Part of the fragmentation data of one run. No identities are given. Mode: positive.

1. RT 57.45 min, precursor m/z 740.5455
146.9801 <46>; 279.2652 <14>; 361.2701 <5>; 362.2730 <8>; 363.2759 <5>; 535.5023 <22>; 557.4842 <12>; 681.4750 <100>; 740.5483 <31>

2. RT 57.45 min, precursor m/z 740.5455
594.6041 <4>; 599.7310 <4>; 615.5988 <4>; 616.5469 <8>; 681.6002 <100>; 682.5499 <5>; 697.8051 <5>

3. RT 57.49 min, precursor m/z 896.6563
183.9693 <11>; 310.2861 <16>; 422.4808 <7>; 465.4477 <8>; 466.6740 <10>; 504.4487 <39>; 571.9843 <6>; 592.3888 <18>; 665.3347 <14>; 685.5760 <22>;
703.9692 <8>; 704.7621 <12>; 740.0945 <11>; 798.7344 <21>; 836.6425 <100>

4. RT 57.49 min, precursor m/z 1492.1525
718.6336 <100>; 719.7655 <9>; 720.6439 <9>; 721.7523 <9>; 732.6697 <25>; 744.6765 <16>; 745.7198 <21>; 746.7010 <23>; 747.7050 <15>; 748.6986 <10>;
758.7809 <5>; 759.6398 <5>; 760.6090 <13>; 770.6998 <10>; 771.6927 <18>; 772.6923 <11>; 773.9326 <11>; 774.6869 <99>; 788.6410 <16>; 901.6796 <7>;
957.7317 <10>; 1432.3984 <4>; 1433.3359 <7>

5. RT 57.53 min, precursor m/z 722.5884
184.0712 <100>; 185.0747 <25>; 186.0754 <11>

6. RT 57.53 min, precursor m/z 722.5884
184.0436 <100>; 185.0817 <41>; 186.0859 <8>; 374.3178 <6>; 380.7306 <5>; 395.2158 <4>; 482.4409 <12>; 576.5856 <21>; 597.7579 <6>; 598.7051 <6>;
599.6390 <10>

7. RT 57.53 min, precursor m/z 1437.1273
718.6191 <100>; 719.6073 <64>; 720.6219 <84>; 732.6392 <14>; 733.6841 <10>; 734.6219 <9>; 901.6448 <10>; 902.6735 <5>; 903.7020 <5>; 1379.1418 <5>

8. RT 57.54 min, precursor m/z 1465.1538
718.6576 <17>; 719.7085 <28>; 720.6567 <100>; 721.6340 <25>; 734.6404 <12>; 744.6787 <70>; 745.6620 <44>; 746.6468 <22>; 758.6459 <14>; 759.6625 <7>;
903.7098 <6>; 927.6783 <8>; 928.6692 <5>; 1405.1873 <7>

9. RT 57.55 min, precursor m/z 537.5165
125.1301 <5>; 141.0394 <23>; 151.1994 <4>; 153.1374 <7>; 155.1433 <11>; 165.0757 <14>; 183.2216 <6>; 221.1706 <9>; 225.2004 <44>; 239.0177 <16>;
263.2947 <19>; 278.8997 <13>; 280.1024 <7>; 281.1817 <100>; 281.9178 <6>; 297.3077 <27>; 299.2963 <6>; 316.9621 <16>; 397.3878 <9>

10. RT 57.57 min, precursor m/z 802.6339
183.9791 <100>; 185.1055 <17>; 186.0831 <22>; 413.2738 <9>; 418.2619 <4>; 426.4595 <7>; 462.3518 <5>; 464.9842 <6>; 536.4678 <4>; 537.7712 <6>;
704.7428 <7>; 743.6609 <6>; 744.7379 <7>; 759.6185 <7>

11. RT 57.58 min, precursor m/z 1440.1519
718.6385 <24>; 719.6347 <27>; 720.6360 <100>; 721.6120 <42>; 722.6318 <9>; 732.5903 <5>; 733.6404 <5>; 734.6501 <16>; 735.6342 <5>; 902.6932 <4>;
903.6886 <8>

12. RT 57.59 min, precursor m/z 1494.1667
718.6617 <32>; 719.6719 <40>; 720.6301 <95>; 721.5992 <7>; 732.6589 <6>; 733.7601 <7>; 734.6664 <13>; 744.6832 <7>; 745.7401 <10>; 746.6640 <11>;
747.6667 <7>; 748.6536 <13>; 749.7282 <10>; 773.7034 <4>; 774.6711 <100>; 775.6686 <42>; 776.6558 <10>; 788.6727 <21>; 789.6957 <8>; 957.7703 <13>;
958.8184 <6>; 1434.2585 <8>; 1435.2200 <7>

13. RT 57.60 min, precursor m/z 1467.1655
720.5889 <58>; 721.6119 <100>; 722.5759 <58>; 723.5612 <25>; 734.6270 <5>; 735.7374 <12>; 736.6356 <6>; 737.6385 <6>; 744.6044 <22>; 745.6378 <38>;
746.6315 <62>; 747.6041 <42>; 748.6966 <4>; 759.7146 <11>; 760.6358 <16>; 761.6212 <7>; 928.8186 <6>; 929.7690 <6>; 930.7419 <5>; 1408.2118 <7>

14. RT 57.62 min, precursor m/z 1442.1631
720.6376 <91>; 721.6253 <100>; 722.6197 <32>; 734.9976 <10>; 735.7903 <13>; 736.8226 <10>; 903.7209 <6>; 904.8020 <7>; 905.8289 <8>

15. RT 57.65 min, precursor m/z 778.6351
146.9805 <5>; 184.0710 <100>; 185.0746 <40>; 186.0755 <33>; 187.0792 <6>

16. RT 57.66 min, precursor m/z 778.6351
184.1615 <84>; 185.0178 <26>; 186.1539 <69>; 298.2159 <7>; 353.2722 <5>; 388.3369 <36>; 389.3581 <20>; 390.3155 <93>; 392.3811 <12>; 415.2611 <16>;
464.3758 <18>; 498.4475 <35>; 505.9661 <9>; 518.6131 <6>; 520.5905 <43>; 523.7017 <5>; 529.4813 <4>; 540.5965 <19>; 562.7596 <36>; 566.6255 <5>;
598.7939 <12>; 637.6677 <100>; 647.0378 <57>; 658.0822 <62>; 699.4120 <10>; 719.6080 <83>; 727.4052 <12>; 743.6246 <13>; 748.6191 <48>; 760.6243 <50>;
771.2261 <12>

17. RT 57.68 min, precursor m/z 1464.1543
718.6458 <14>; 719.6925 <12>; 720.6530 <100>; 734.6637 <11>; 744.6598 <71>; 745.7072 <14>; 746.6354 <9>; 758.7240 <13>; 903.7539 <5>; 927.7272 <6>;
1405.2476 <5>

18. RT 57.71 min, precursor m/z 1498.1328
104.1064 <8>; 184.0710 <100>; 185.0744 <15>; 186.0764 <10>; 198.0865 <13>; 464.3419 <5>; 1269.6887 <4>; 1298.3549 <9>

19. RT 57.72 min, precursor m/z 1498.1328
720.6626 <43>; 721.6535 <64>; 722.7095 <100>; 723.7556 <42>; 735.7325 <17>; 745.7752 <6>; 747.7554 <9>; 748.7316 <18>; 749.7095 <12>; 750.7462 <8>;
761.9569 <7>; 774.7352 <10>; 775.7182 <53>; 776.7315 <61>; 777.7593 <25>; 778.7087 <6>; 789.2375 <9>; 790.5181 <14>; 791.8375 <8>; 857.9293 <7>;
905.6725 <6>; 959.8419 <15>; 1110.4685 <8>; 1111.8726 <6>; 1112.6097 <7>; 1123.8772 <22>; 1124.7261 <75>; 1125.6089 <56>; 1126.3323 <10>; 1126.9403 <7>;
1137.3359 <82>; 1138.1989 <33>; 1138.8989 <14>; 1243.1030 <13>; 1438.2557 <15>; 1466.4163 <6>

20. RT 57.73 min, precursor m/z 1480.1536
718.6569 <12>; 719.6759 <12>; 720.6231 <100>; 721.6484 <26>; 732.7307 <10>; 733.7460 <9>; 734.6351 <20>; 735.7125 <17>; 744.6760 <7>; 745.6707 <6>;
746.6596 <14>; 747.7275 <12>; 758.7542 <27>; 759.7167 <35>; 760.7229 <80>; 761.6915 <20>; 773.7759 <4>; 774.7444 <15>; 903.6367 <4>; 904.5444 <4>;
943.7059 <13>; 1420.1863 <7>; 1421.2416 <7>

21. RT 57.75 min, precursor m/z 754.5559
269.2217 <5>; 323.9648 <7>; 364.3338 <33>; 365.3347 <80>; 366.0395 <10>; 389.3637 <21>; 390.4299 <22>; 391.4301 <12>; 464.5309 <6>; 492.4866 <26>;
537.7197 <7>; 655.5920 <18>; 695.0966 <12>; 695.8109 <10>; 724.6299 <13>; 735.8344 <100>; 736.9127 <4>; 737.5745 <10>

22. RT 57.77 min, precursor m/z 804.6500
184.0710 <100>; 185.0746 <20>; 186.0752 <19>

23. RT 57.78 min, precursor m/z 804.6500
184.0511 <95>; 185.0415 <40>; 185.9901 <13>; 418.4008 <15>; 442.2614 <12>; 464.5505 <34>; 488.5248 <10>; 490.3371 <23>; 493.5470 <7>; 504.4345 <30>;
509.5794 <10>; 523.5120 <22>; 591.4888 <6>; 663.4347 <33>; 671.0481 <11>; 681.7350 <12>; 685.5298 <5>; 706.8628 <27>; 735.7543 <7>; 744.5798 <6>;
745.7089 <100>; 747.2773 <16>; 786.4261 <7>

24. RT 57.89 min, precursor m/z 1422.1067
884.2740 <48>; 904.7722 <100>; 1031.0847 <67>; 1165.8899 <52>

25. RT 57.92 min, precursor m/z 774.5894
184.0317 <100>; 185.1060 <8>; 284.2000 <6>; 386.2722 <18>; 491.3982 <6>; 509.4631 <15>; 604.5944 <4>; 633.6677 <13>; 731.5251 <23>; 761.8004 <12>;
768.1011 <4>

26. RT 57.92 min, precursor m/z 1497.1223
184.0710 <100>; 185.0745 <25>; 186.0753 <14>

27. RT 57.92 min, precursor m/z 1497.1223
720.7212 <4>; 721.6525 <6>; 722.7047 <5>; 746.6691 <27>; 747.6738 <62>; 748.6628 <100>; 749.6666 <67>; 750.6452 <26>; 761.6649 <10>; 762.7549 <19>;
763.7716 <8>; 775.7173 <4>; 776.7495 <7>; 930.9115 <6>; 931.8845 <9>; 932.7233 <6>; 933.8228 <4>; 1125.0265 <5>; 1137.1716 <4>; 1438.2406 <5>

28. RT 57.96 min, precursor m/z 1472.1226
483.4902 <4>; 564.7625 <12>; 586.4214 <11>; 629.6061 <7>; 686.6895 <8>; 709.8409 <5>; 720.7622 <11>; 721.8749 <74>; 722.7879 <57>; 723.7804 <100>;
724.5944 <13>; 725.7782 <12>; 737.6855 <10>; 746.7714 <9>; 747.6083 <16>; 748.8362 <76>; 749.7665 <29>; 750.6861 <49>; 751.8787 <59>; 761.7643 <33>;
763.1750 <24>; 768.5363 <12>; 769.9467 <16>; 770.8216 <10>; 779.9556 <10>; 906.7455 <6>; 932.8859 <22>; 933.7585 <8>; 1202.1320 <8>; 1229.6371 <5>;
1386.6981 <5>; 1390.5209 <13>; 1412.7850 <34>; 1414.1698 <6>; 1429.2369 <20>

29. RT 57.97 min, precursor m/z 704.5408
95.0846 <7>; 97.1002 <5>; 135.1150 <4>; 184.0711 <49>; 266.2809 <9>; 267.2848 <10>; 314.2728 <7>; 339.2854 <55>; 340.2889 <100>; 341.2920 <63>;
364.2572 <10>; 365.2603 <15>; 366.2631 <8>

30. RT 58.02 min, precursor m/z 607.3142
147.1151 <3>; 223.0489 <11>; 224.0527 <8>; 225.0524 <3>; 241.0593 <4>; 242.0626 <5>; 279.1111 <39>; 280.1144 <57>; 281.1170 <29>; 297.1222 <6>;
298.1252 <10>; 299.1276 <6>; 335.1729 <4>; 336.1769 <6>; 337.1796 <5>; 343.0832 <3>; 344.0849 <6>; 345.0871 <4>; 354.1876 <2>; 362.0952 <4>;
363.0985 <3>; 400.1445 <3>; 419.1623 <3>; 439.1280 <2>; 494.1855 <3>; 495.1911 <9>; 551.2537 <6>; 607.3137 <100>

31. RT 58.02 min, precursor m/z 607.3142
159.0040 <5>; 215.0701 <5>; 216.0991 <7>; 223.0683 <8>; 224.0542 <6>; 225.0497 <6>; 241.0291 <15>; 242.0947 <12>; 243.0797 <9>; 244.0864 <9>;
266.2734 <5>; 271.2267 <14>; 272.1885 <27>; 273.2233 <17>; 279.1313 <35>; 280.0856 <47>; 281.0552 <27>; 297.1192 <15>; 298.1625 <22>; 299.1663 <13>;
335.1551 <42>; 336.1437 <72>; 337.1058 <48>; 344.1085 <5>; 345.1079 <5>; 354.2479 <6>; 355.1443 <6>; 400.2235 <6>; 401.2524 <6>; 430.2605 <4>;
438.2644 <8>; 439.1572 <6>; 494.3083 <24>; 495.2190 <42>; 550.1962 <22>; 551.2790 <100>

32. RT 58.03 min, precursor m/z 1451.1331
592.9121 <14>; 603.7726 <19>; 703.8564 <11>; 704.9645 <10>; 705.9417 <32>; 707.8675 <41>; 712.8622 <16>; 718.6632 <41>; 719.8140 <60>; 720.7214 <64>;
730.8159 <14>; 731.6707 <41>; 732.6548 <39>; 733.9626 <22>; 734.9873 <6>; 744.7317 <16>; 745.7131 <13>; 746.5739 <100>; 747.6650 <86>; 748.7722 <28>;
749.6394 <11>; 760.7831 <6>; 876.5377 <8>; 889.7388 <8>; 914.6309 <38>; 928.8848 <13>; 930.8357 <66>; 931.7998 <22>; 950.7029 <7>; 1012.9965 <4>;
1309.6277 <12>; 1322.3604 <6>; 1347.1036 <27>; 1348.2410 <18>; 1369.9818 <24>; 1392.4147 <11>

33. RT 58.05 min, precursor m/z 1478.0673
718.6786 <5>; 720.6786 <12>; 721.6914 <7>; 732.7168 <57>; 733.6542 <9>; 734.7775 <6>; 744.5795 <11>; 745.7208 <5>; 746.6350 <100>; 747.6597 <9>;
758.6573 <23>; 759.9269 <5>; 760.6940 <15>; 915.6478 <7>; 929.8444 <10>; 1361.2430 <5>; 1419.2368 <8>

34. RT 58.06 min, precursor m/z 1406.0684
314.2577 <4>; 339.2388 <27>; 340.2753 <7>; 341.3704 <6>; 364.2200 <21>; 365.2561 <23>; 462.4875 <9>; 561.7949 <7>; 562.6060 <12>; 563.6996 <14>;
686.8152 <7>; 702.5404 <28>; 703.6016 <100>; 704.6954 <36>; 802.2175 <5>; 925.8127 <6>; 926.8014 <9>; 1153.6096 <31>; 1265.3964 <12>; 1335.1976 <9>

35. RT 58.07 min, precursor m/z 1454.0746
389.4116 <9>; 477.4614 <12>; 650.2346 <9>; 706.7826 <35>; 708.7686 <6>; 718.7363 <7>; 719.6165 <19>; 720.6295 <60>; 721.5613 <54>; 722.4940 <5>;
724.2762 <32>; 732.7076 <83>; 733.7230 <59>; 734.6778 <79>; 735.6141 <34>; 736.6100 <9>; 746.7537 <100>; 747.7020 <91>; 748.7310 <39>; 752.6198 <8>;
762.8516 <4>; 831.7169 <11>; 852.8668 <13>; 889.7437 <18>; 903.7301 <22>; 931.6598 <44>; 1177.1515 <6>; 1344.9177 <6>; 1394.2826 <17>; 1447.9418 <5>

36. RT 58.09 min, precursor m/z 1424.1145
344.8817 <11>; 371.0253 <21>; 526.8560 <26>; 678.6750 <100>; 1238.7632 <30>; 1240.8369 <20>; 1349.0341 <33>; 1381.2803 <29>; 1398.7427 <91>

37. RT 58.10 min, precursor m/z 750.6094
184.0712 <100>; 185.0748 <42>; 186.0754 <46>; 187.0789 <10>

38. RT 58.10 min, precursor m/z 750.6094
184.0113 <100>; 185.0255 <42>; 186.0454 <28>; 187.1626 <9>; 364.3237 <6>; 390.3816 <7>; 511.4271 <5>; 707.6851 <6>

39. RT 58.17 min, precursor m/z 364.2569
266.2621 <100>; 272.2346 <4>

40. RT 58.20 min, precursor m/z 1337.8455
284.7242 <30>; 375.7335 <45>; 397.7305 <37>; 777.0231 <51>; 973.0275 <100>; 1052.9287 <45>; 1157.9375 <44>; 1180.3481 <40>; 1183.6489 <46>; 1320.0138 <47>;
1324.4927 <27>

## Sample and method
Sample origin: Homo sapiens
Mass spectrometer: LTQ Orbitrap Velos
Preparation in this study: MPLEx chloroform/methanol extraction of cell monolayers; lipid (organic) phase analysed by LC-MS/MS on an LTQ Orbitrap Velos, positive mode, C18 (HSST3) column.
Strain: Calu-3
Treatment: pandemic H1N1 influenza virus (Cal04)
Time: 12 h
Method: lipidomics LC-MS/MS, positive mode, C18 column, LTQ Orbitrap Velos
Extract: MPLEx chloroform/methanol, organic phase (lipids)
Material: cultured lung cells, lipid extract
Data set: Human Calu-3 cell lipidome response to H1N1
